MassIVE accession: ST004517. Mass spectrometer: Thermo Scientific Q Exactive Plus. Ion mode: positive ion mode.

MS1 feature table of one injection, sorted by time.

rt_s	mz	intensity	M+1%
741	843.417	1.8e6	83
741	453.305	1.5e6	23
741	612.315	1.5e6	-
741	865.429	1.4e6	89
741	597.639	1.0e6	-
741	626.991	9.9e5	-
741	646.325	9.4e5	78
741	534.345	9.1e5	-
741	661.001	8.8e5	-
741	631.649	7.6e5	114
741	916.445	6.2e5	-
742	799.390	2.4e6	80
742	821.403	2.3e6	91
742	582.964	1.1e6	76
742	568.289	9.3e5	-
742	872.419	8.3e5	118
742	894.431	6.8e5	78
742	602.299	6.5e5	-
742	616.975	6.4e5	-
742	613.299	5.9e5	-
743	733.350	4.5e6	70
743	755.364	3.7e6	77
743	589.301	3.2e6	32
743	777.377	2.9e6	75
743	828.393	1.6e6	74
743	806.379	1.6e6	92
743	850.406	1.2e6	76
743	645.236	1.1e6	-
743	702.825	1.0e6	76
743	323.122	8.5e5	-
743	214.253	8.3e5	-
743	343.635	7.1e5	-
743	724.837	6.8e5	-
743	746.851	6.0e5	-
744	689.324	4.9e6	74
744	667.311	4.6e6	72
744	595.144	4.5e6	29
744	711.337	4.5e6	69
744	324.130	4.2e6	28
744	303.169	4.1e6	21
744	344.643	3.6e6	30
744	615.314	2.8e6	33
744	468.248	2.5e6	23
744	612.170	2.5e6	-
744	180.102	2.4e6	-
744	740.340	2.2e6	52
744	762.354	1.9e6	85
744	784.366	1.7e6	95
744	291.170	1.5e6	-
744	577.134	1.4e6	-
744	650.285	1.2e6	-
744	680.811	1.2e6	-
744	658.798	1.1e6	-
744	382.243	9.5e5	-
744	149.023	9.4e5	-
744	636.785	9.4e5	-
744	610.249	9.0e5	-
744	345.644	8.9e5	-
744	333.135	8.0e5	45
744	97.424	7.6e5	-
744	628.272	6.9e5	70
744	672.298	6.6e5	-
745	645.298	4.4e6	63
745	623.285	2.7e6	76
745	718.327	2.1e6	66
745	696.314	2.0e6	59
745	674.301	1.7e6	70
745	498.327	1.1e6	23
745	1140.484	9.5e5	-
745	606.259	8.9e5	-
745	576.337	7.1e5	-
745	614.772	6.7e5	-
745	1052.432	1.7e6	44
745	601.272	1.6e6	61
745	1008.406	1.6e6	59
745	652.288	1.4e6	65
745	639.170	1.4e6	-
745	656.196	1.3e6	-
745	630.275	1.1e6	54
745	1096.458	1.0e6	67
745	621.159	8.0e5	-
745	700.223	6.0e5	-
746	920.353	2.2e6	49
746	832.301	2.0e6	-
746	876.327	2.0e6	48
746	788.275	1.6e6	33
746	964.380	1.6e6	54
746	579.259	1.4e6	64
746	410.238	1.1e6	-
746	535.233	1.1e6	42
746	744.248	1.0e6	-
746	346.331	9.5e5	-
746	608.262	9.0e5	-
746	513.220	7.9e5	-
746	557.748	7.8e5	-
746	258.279	6.0e5	-
747	481.298	7.0e5	37
747	586.249	6.9e5	-
748	432.310	1.4e6	-
748	321.242	1.4e6	-
